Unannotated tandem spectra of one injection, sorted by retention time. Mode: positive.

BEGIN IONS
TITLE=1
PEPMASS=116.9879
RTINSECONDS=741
100.1138 100
100.0773 33
115.0575 9
99.0479 5
101.0609 3
106.9693 3
END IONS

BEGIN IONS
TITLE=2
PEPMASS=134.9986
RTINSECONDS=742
109.0131 100
107.0515 54
121.9683 51
134.9989 32
117.0753 25
107.0880 24
116.9876 24
116.0754 16
106.0734 14
121.0894 13
103.0413 12
105.0716 11
102.0941 10
133.0295 10
120.9849 9
119.0869 8
120.0882 7
118.0729 7
108.0826 6
99.0450 5
104.0598 5
108.0535 3
END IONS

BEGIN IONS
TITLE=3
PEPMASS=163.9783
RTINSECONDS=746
137.0323 100
119.0210 72
150.9723 49
101.0104 44
105.0355 40
122.0989 36
147.0470 34
136.9560 34
149.0314 27
145.0679 25
121.0666 25
151.0478 24
147.0805 24
120.1043 23
129.0571 22
115.0414 22
145.9633 19
154.9666 19
132.9666 19
148.9460 18
117.0727 18
115.0774 18
END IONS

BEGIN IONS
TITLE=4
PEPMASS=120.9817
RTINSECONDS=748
118.1250 100
118.0883 17
100.1138 16
107.0748 11
119.1280 8
105.0717 5
106.0680 5
119.0898 4
END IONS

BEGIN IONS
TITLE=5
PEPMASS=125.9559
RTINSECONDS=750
109.1032 100
109.0313 70
109.0748 66
112.9703 52
107.0882 37
105.0733 14
108.9597 13
106.9632 11
108.0415 9
108.0666 8
104.9518 6
111.0250 6
122.9601 5
110.0716 5
107.0641 4
98.9771 4
111.0898 4
112.0638 3
93.0097 3
95.0236 3
END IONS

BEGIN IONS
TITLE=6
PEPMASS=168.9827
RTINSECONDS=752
126.9478 100
107.0876 22
133.1033 17
123.1187 17
158.9632 10
151.1141 10
109.1030 8
137.9726 8
105.0717 8
155.9832 7
150.9718 7
111.0823 6
154.9670 5
168.9831 5
140.9524 5
111.0224 5
119.9616 4
136.9533 4
109.0675 4
136.9922 4
112.0259 4
142.9788 4
END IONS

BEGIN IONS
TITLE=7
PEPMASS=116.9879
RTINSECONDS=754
100.1136 100
100.0770 25
99.0471 8
115.0569 4
END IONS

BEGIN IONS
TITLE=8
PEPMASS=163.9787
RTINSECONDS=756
137.0327 100
119.0215 74
150.9713 68
136.9556 42
145.0678 40
122.0982 40
105.0350 37
147.0463 32
101.0100 32
129.0571 30
151.0465 28
120.1039 27
149.0326 25
115.0423 24
146.9477 24
132.9655 23
148.9457 23
117.0728 23
115.0780 22
154.9675 21
147.0808 20
150.0312 19
END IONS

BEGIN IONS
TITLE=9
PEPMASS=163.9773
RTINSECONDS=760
137.0320 100
119.0214 78
150.9718 59
101.0099 50
122.0987 49
136.9554 39
105.0354 36
149.0312 33
147.0467 31
129.0581 30
115.0414 27
147.0814 27
151.0471 26
154.9660 23
120.1035 23
117.0721 22
145.0690 22
150.0319 20
121.0674 19
148.9447 18
115.0770 17
146.9476 16
END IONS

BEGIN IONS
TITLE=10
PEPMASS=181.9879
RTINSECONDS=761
167.9748 100
105.9369 28
123.9478 27
105.0356 22
181.9908 21
150.9714 20
149.9638 18
136.9558 16
165.0099 14
168.9819 14
136.0776 14
153.0092 11
123.0465 10
154.9667 10
134.9991 9
138.9928 8
121.9686 8
162.9617 8
148.9874 7
166.9889 7
105.9657 7
139.0197 7
END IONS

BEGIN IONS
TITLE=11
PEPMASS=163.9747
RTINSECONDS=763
137.0319 100
119.0210 74
150.9714 58
136.9554 47
147.0466 40
101.0101 39
105.0353 39
122.0988 37
145.0675 34
147.0812 30
129.0569 29
149.0327 29
154.9666 26
120.1039 26
151.0470 25
115.0413 24
144.9498 24
133.0335 24
121.0678 24
148.9462 24
146.9477 23
115.0771 23
END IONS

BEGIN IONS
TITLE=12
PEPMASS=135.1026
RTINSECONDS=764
109.0127 100
107.0517 51
121.9684 43
116.9876 26
116.0732 24
107.0866 23
121.0902 17
117.0729 15
103.0403 13
120.9829 12
133.0302 12
108.0843 9
118.0748 8
106.0697 8
119.0873 7
105.0705 7
115.0565 6
117.1079 5
118.9692 4
120.0824 4
116.1068 4
108.9642 4
END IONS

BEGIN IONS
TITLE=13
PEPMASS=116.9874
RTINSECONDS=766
100.1140 100
100.0771 22
115.0570 14
101.0616 10
99.0476 6
END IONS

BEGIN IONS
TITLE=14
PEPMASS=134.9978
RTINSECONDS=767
109.0126 100
107.0509 42
121.9685 41
134.9988 27
116.9888 22
107.0874 19
117.0748 19
116.0735 18
133.0315 15
102.0921 12
105.0711 10
108.0844 9
121.0901 9
120.9838 8
103.0411 7
119.0861 7
120.0823 6
118.0688 5
115.0590 5
106.0673 5
119.0412 5
99.0442 5
END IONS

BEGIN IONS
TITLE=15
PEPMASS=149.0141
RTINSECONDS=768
131.0522 100
132.1043 57
105.0357 49
116.0727 34
134.9992 24
116.9876 20
103.0564 19
121.1027 19
115.0419 16
115.0775 16
132.0797 15
131.0851 13
121.0349 12
134.9660 12
113.0633 12
138.9939 11
121.0663 10
105.0723 10
114.0939 10
117.0703 9
133.0673 9
102.0572 8
END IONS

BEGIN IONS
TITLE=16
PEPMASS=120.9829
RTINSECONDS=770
107.0745 100
106.0655 34
105.0721 34
103.0549 21
104.0529 17
102.0920 15
93.0471 10
106.9647 9
102.9750 8
105.0335 6
117.0707 5
118.9740 4
108.9621 4
103.0944 3
102.0595 3
END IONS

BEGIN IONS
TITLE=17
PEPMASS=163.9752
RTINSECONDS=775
137.0318 100
119.0210 71
150.9722 64
136.9558 42
122.0988 40
101.0103 37
147.0459 35
105.0357 32
115.0419 32
129.0570 31
149.0316 31
151.0470 29
147.0802 29
121.0671 27
145.0685 25
117.0719 25
148.9451 22
133.0328 21
144.9493 21
115.0775 21
120.1051 21
145.9620 20
END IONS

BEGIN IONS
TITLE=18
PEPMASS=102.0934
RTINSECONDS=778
102.0931 100
100.0765 1
END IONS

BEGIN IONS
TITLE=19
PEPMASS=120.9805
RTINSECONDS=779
107.0749 100
105.0726 51
106.0677 41
103.0557 22
105.0354 21
102.0938 19
119.0873 17
104.0513 15
106.9641 8
118.0677 7
102.0573 7
118.9652 5
102.9727 5
103.0935 4
103.9584 4
112.0319 3
106.0301 3
93.0451 3
106.0440 3
END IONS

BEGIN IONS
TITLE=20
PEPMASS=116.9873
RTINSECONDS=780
100.1140 100
100.0778 30
115.0562 8
101.0629 4
END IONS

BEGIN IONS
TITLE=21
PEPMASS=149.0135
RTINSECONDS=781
131.0517 100
132.1036 62
116.0733 41
105.0360 36
134.9982 24
121.1044 23
103.0563 22
116.9873 21
130.0530 18
121.0309 16
132.0805 14
134.9612 14
130.0883 14
131.0868 13
105.0724 13
133.0684 12
115.0775 12
113.0616 12
114.0925 11
121.0669 11
132.0565 11
115.0431 10
END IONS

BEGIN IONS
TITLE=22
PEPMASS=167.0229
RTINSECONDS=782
111.0227 100
153.0098 43
134.9989 34
116.9880 26
138.9940 12
139.0539 9
120.9830 9
156.9672 8
120.0827 8
105.0355 6
138.9561 4
139.0286 4
167.0246 4
152.9730 3
END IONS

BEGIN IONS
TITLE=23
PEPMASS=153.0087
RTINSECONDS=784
153.0098 100
134.9987 77
116.9883 61
138.9933 41
120.9827 36
106.9657 34
134.9612 29
135.1040 15
139.0286 13
135.0466 11
104.9509 9
121.0226 7
136.0767 7
118.9658 6
116.9507 6
102.9727 6
107.0882 5
109.1041 5
138.0336 4
136.9769 4
135.0828 4
117.0921 4
END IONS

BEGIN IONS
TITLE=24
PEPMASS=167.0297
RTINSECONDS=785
111.0226 100
153.0097 42
134.9991 34
116.9883 26
138.9941 12
156.9674 9
139.0540 9
120.9832 9
120.0831 8
105.0356 7
138.9561 4
139.0287 4
END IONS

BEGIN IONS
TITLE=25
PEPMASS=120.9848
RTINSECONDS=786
107.0754 100
105.0732 38
106.0674 30
103.0564 14
105.0393 7
102.0939 7
104.0506 6
120.9818 6
102.9719 5
108.9525 5
102.0648 5
114.0291 4
118.9694 4
114.0477 3
118.0855 3
103.9793 3
END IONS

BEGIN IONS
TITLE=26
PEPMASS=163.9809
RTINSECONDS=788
137.0319 100
119.0214 63
150.9727 41
101.0104 38
122.0987 32
136.9548 30
149.0323 25
147.0477 22
151.0468 21
120.1038 20
154.9663 20
145.0669 20
117.0726 19
129.0567 19
105.0351 18
147.0804 17
121.0669 17
148.9469 15
146.9476 15
151.0281 14
133.0337 14
115.0424 13
END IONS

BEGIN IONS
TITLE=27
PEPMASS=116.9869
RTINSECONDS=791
100.1140 100
100.0769 28
115.0563 15
99.0476 6
100.9952 5
101.0689 3
100.0223 3
END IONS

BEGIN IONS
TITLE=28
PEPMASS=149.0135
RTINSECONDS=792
131.0513 100
132.1039 47
105.0359 43
116.0727 33
134.9989 25
103.0557 21
116.9879 20
121.1024 18
105.0716 16
134.9608 16
131.0905 15
132.0830 13
115.0419 13
112.9597 11
130.0873 11
115.0769 11
121.0325 10
98.9776 10
132.0558 10
130.9699 9
138.9936 9
133.0666 9
END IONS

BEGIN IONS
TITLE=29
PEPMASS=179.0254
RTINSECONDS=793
160.9632 100
165.0101 47
179.0262 44
146.9476 35
147.9620 33
164.9593 31
163.0784 31
105.0357 30
151.0296 17
119.0877 16
145.9623 16
161.0988 16
129.9512 14
165.9781 14
98.9619 13
151.0443 13
161.9660 12
161.0321 11
142.9523 11
132.9674 11
128.9365 11
129.0565 10
END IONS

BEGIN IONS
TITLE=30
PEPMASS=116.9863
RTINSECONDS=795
100.1140 100
100.0774 35
115.0559 25
99.0439 5
106.9660 5
END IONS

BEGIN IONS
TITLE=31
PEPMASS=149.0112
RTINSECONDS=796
134.9987 100
116.9880 77
137.0321 58
114.0934 53
119.0209 47
134.9614 47
138.9933 46
135.1042 41
106.9655 41
120.9827 40
147.0466 36
109.0673 34
135.0466 31
105.0718 27
147.0828 27
131.0519 26
103.0563 24
101.0099 23
129.0931 21
107.0872 20
116.0719 20
132.1041 19
END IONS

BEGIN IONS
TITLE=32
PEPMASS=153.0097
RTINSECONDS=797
153.0100 100
134.9988 77
116.9884 55
138.9938 38
120.9829 33
106.9658 29
134.9613 25
139.0296 12
135.1054 12
135.0465 9
121.0397 7
104.9499 6
116.9504 6
136.0761 6
121.0226 6
118.9663 6
107.0877 6
102.9719 6
138.0327 5
109.1033 4
136.9759 4
103.0070 4
END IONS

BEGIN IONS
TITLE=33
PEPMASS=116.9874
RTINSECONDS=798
100.1140 100
100.0768 37
99.0454 9
101.0608 9
115.0553 7
98.9931 4
98.9618 3
END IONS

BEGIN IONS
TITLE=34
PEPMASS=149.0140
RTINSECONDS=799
131.0516 100
132.1035 76
105.0355 36
134.9986 34
116.0732 33
116.9882 27
103.0561 25
121.1050 21
131.0866 20
115.0413 18
113.0605 18
115.0760 16
121.0301 15
133.0652 15
134.9627 14
98.9764 13
130.0518 13
132.0821 13
130.0906 11
138.9924 11
107.0754 11
105.0720 11
END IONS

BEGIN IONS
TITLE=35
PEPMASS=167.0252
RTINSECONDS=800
111.0226 100
153.0098 77
134.9987 60
116.9880 45
138.9936 23
120.9832 15
156.9673 11
120.0827 10
139.0537 10
105.0351 9
167.0264 7
138.9562 6
139.0278 6
98.9770 5
152.9728 5
135.0462 4
121.0189 4
121.0868 3
151.1013 3
END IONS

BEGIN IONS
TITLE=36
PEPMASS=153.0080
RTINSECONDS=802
153.0099 100
134.9986 76
116.9881 59
138.9937 35
120.9826 32
106.9658 28
134.9610 23
135.1049 12
139.0291 12
135.0458 9
121.0197 7
104.9507 7
118.9664 7
102.9720 6
121.0348 5
136.0757 5
116.9495 5
107.0873 4
138.0332 4
136.9773 4
117.0925 4
109.1036 3
END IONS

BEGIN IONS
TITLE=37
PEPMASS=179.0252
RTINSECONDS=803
160.9629 100
179.0264 52
165.0103 50
146.9474 33
164.9588 33
105.0353 32
147.9618 28
163.0787 27
151.0308 19
145.9625 18
151.0449 17
161.0974 16
119.0873 16
165.9779 15
161.0311 14
129.9513 13
98.9617 12
121.0675 11
161.9649 11
129.0569 11
142.9520 11
132.9672 10
END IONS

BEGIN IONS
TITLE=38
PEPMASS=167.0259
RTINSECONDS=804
111.0226 100
153.0096 62
134.9988 49
116.9880 35
138.9937 19
120.9831 14
139.0539 9
120.0828 9
156.9676 8
105.0357 7
139.0280 5
167.0257 5
138.9559 5
135.0461 4
152.9746 4
98.9771 3
121.0195 3
END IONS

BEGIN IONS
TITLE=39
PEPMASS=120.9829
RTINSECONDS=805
107.0756 100
105.0718 58
106.0684 34
103.0562 17
102.0950 13
105.0374 10
119.0827 9
106.9700 9
113.0391 8
103.9568 8
104.0589 7
102.0551 7
118.9668 4
114.0299 4
107.9761 4
103.0392 4
98.9823 3
103.0934 3
116.9714 3
END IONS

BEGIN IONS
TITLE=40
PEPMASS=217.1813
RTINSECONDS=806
202.9920 100
184.9821 94
111.1191 56
170.9824 43
140.9892 37
138.9758 29
140.9686 29
122.9805 21
126.9658 17
156.9854 15
142.9710 15
158.9571 14
152.9720 14
129.1302 12
124.9637 11
183.1050 11
173.0838 10
172.9794 10
188.9898 10
129.0716 9
155.0741 9
174.9792 8
END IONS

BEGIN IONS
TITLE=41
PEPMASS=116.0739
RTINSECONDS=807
116.0729 100
100.9977 1
99.0448 1
100.0792 1
98.9921 1
114.0928 1
END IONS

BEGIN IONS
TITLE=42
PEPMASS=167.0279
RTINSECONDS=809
111.0226 100
153.0099 35
134.9990 29
116.9881 23
138.9940 10
139.0542 8
120.9833 8
120.0829 7
156.9672 6
105.0351 5
139.0283 4
138.9560 3
167.0250 3
END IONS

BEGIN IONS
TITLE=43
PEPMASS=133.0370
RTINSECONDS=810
116.0731 100
114.0938 43
115.0782 34
105.0715 23
115.0559 8
115.0407 6
102.0937 3
116.1054 3
103.0555 3
END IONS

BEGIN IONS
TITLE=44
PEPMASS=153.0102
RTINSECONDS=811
153.0100 100
134.9987 78
116.9882 54
138.9937 35
120.9828 30
106.9656 30
134.9613 25
139.0286 16
135.1048 15
135.0462 11
104.9502 8
121.0381 7
121.0209 7
118.9660 7
102.9719 6
116.9504 6
136.9751 6
136.0755 5
138.0327 5
107.0876 5
109.1026 5
135.0837 4
END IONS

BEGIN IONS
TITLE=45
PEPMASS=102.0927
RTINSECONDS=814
102.0933 100
100.0708 1
END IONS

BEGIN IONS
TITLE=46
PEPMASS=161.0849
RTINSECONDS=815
133.0672 100
147.9616 97
144.0680 77
129.0575 54
129.9507 48
146.9621 39
146.9482 33
145.9633 32
115.0778 32
101.0621 29
128.9494 25
111.0458 25
143.1089 24
117.0719 20
143.0867 19
127.9516 16
116.1097 14
127.0365 14
115.0565 14
116.0729 14
127.0772 14
143.9657 13
END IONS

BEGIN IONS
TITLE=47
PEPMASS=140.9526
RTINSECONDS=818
123.0575 100
122.0449 18
123.1184 6
108.9615 5
136.9564 4
125.0391 4
124.0603 4
122.9773 3
END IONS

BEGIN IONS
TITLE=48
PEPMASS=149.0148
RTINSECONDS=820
131.0522 100
132.1047 55
116.0730 38
105.0359 34
103.0555 27
134.9990 26
121.1035 24
116.9872 22
115.0767 18
105.0723 17
121.0302 16
98.9768 15
113.0625 14
132.0826 14
134.9626 13
130.0509 13
107.0775 13
133.0662 12
130.0878 12
115.0424 12
121.0671 11
120.9836 11
END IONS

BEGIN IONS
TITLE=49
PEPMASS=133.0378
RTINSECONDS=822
116.0731 100
114.0933 35
115.0776 22
105.0713 21
115.0548 9
116.1084 5
117.0751 5
103.0567 4
102.0928 3
END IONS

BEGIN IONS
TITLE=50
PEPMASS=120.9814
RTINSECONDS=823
107.0758 100
106.0684 44
105.0719 41
103.0562 25
102.0930 12
105.0370 11
104.0486 10
93.0656 7
119.0855 6
120.9790 6
119.0705 6
93.0456 5
118.9653 5
106.9676 5
102.9728 5
114.0280 4
118.0661 4
107.1140 3
END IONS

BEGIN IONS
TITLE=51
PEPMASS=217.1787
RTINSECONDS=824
202.9920 100
184.9814 86
111.1188 57
140.9893 41
170.9826 39
138.9763 26
140.9693 25
122.9803 18
142.9707 16
156.9853 16
126.9656 15
152.9724 15
158.9583 12
173.0847 12
188.9901 11
183.1057 11
124.9646 11
129.1295 10
172.9753 9
174.9797 8
155.0731 8
171.9615 8
END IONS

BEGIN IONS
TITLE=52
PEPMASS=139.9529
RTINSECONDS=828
121.0418 100
123.0577 29
122.0453 15
121.1032 12
134.9613 4
106.9659 3
120.9820 3
END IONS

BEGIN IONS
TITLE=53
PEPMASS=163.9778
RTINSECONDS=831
137.0320 100
119.0207 66
150.9720 46
101.0101 37
122.0981 30
136.9551 29
149.0323 24
151.0466 23
105.0354 18
129.0578 16
120.1042 14
147.0802 14
147.0486 14
148.9458 13
145.0675 13
121.0682 13
154.9662 12
117.0713 12
115.0416 11
150.0339 11
115.0772 11
133.0317 10
END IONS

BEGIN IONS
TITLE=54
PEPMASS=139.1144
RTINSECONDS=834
121.0419 100
139.1143 71
121.1034 14
122.0456 5
120.9831 4
106.9657 3
END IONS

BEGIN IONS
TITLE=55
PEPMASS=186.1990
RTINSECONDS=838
172.9796 100
158.9639 45
126.9661 32
154.9675 32
141.0163 24
128.9459 20
140.9538 17
126.9481 16
122.9430 15
112.9670 14
107.0876 13
152.9516 12
171.9867 12
170.9830 10
109.1035 10
123.1190 9
133.1040 9
176.9771 8
136.9574 8
141.1411 7
151.1145 7
127.9622 7
END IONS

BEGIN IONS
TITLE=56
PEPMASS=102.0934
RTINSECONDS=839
102.0934 100
102.1295 53
101.0815 19
END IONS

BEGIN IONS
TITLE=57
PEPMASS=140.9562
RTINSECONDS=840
123.0577 100
122.0449 13
125.0389 6
108.9613 6
123.1188 4
122.9762 4
136.9575 4
124.0606 3
106.9457 3
END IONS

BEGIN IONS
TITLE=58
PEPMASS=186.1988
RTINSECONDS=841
172.9795 100
158.9638 44
154.9677 30
126.9660 29
141.0167 24
128.9459 19
140.9535 18
122.9431 14
126.9481 13
112.9664 12
171.9857 12
152.9524 11
107.0872 11
170.9832 10
109.1032 10
141.1410 9
136.9577 8
133.1036 8
176.9767 7
123.1190 7
109.9604 7
106.9463 7
END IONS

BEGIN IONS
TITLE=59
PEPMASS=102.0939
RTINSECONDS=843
102.0934 100
99.0682 1
END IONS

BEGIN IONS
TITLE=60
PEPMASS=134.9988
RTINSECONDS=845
109.0126 100
121.9692 62
107.0519 51
134.9986 43
116.9879 37
116.0733 34
107.0859 32
117.0729 25
133.0296 18
120.9828 17
102.0926 14
105.0724 14
118.0674 13
106.0667 13
103.0406 12
121.0905 11
98.9788 10
108.0831 9
119.0858 8
115.0581 7
120.0841 7
99.0462 6
END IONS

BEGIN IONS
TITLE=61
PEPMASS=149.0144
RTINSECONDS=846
131.0517 100
132.1045 56
105.0361 37
116.0729 30
103.0552 28
116.9882 23
134.9992 21
134.9643 20
121.1025 20
115.0411 14
98.9770 14
113.0624 14
121.0309 14
132.0807 13
121.0672 12
130.0520 11
138.9934 11
130.0883 11
132.0561 10
114.0943 10
133.0660 10
117.0692 9
END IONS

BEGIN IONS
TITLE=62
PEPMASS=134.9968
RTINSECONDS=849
121.0420 100
114.0936 23
116.0727 20
109.0125 18
115.0778 10
121.1012 10
133.0669 9
105.0719 9
109.0670 6
119.0210 5
106.9654 5
120.9826 5
107.0509 5
121.9686 5
115.0553 3
131.0685 3
132.1046 3
END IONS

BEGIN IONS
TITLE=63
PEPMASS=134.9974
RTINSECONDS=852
121.0420 100
116.0730 17
109.0123 16
114.0930 16
133.0674 9
121.1018 8
115.0776 7
105.0720 7
109.0667 5
107.0513 4
119.0208 4
121.9686 4
120.9817 3
END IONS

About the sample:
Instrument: Bruker qTOF
Preparation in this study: 1 micromolar amino acid standard mix analysed on a Bruker HD qTOF.
Material: amino acid standard mix, 1 micromolar
Run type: standard
Dataset: amino acid standard
Tags: Amino acid standard
Accession: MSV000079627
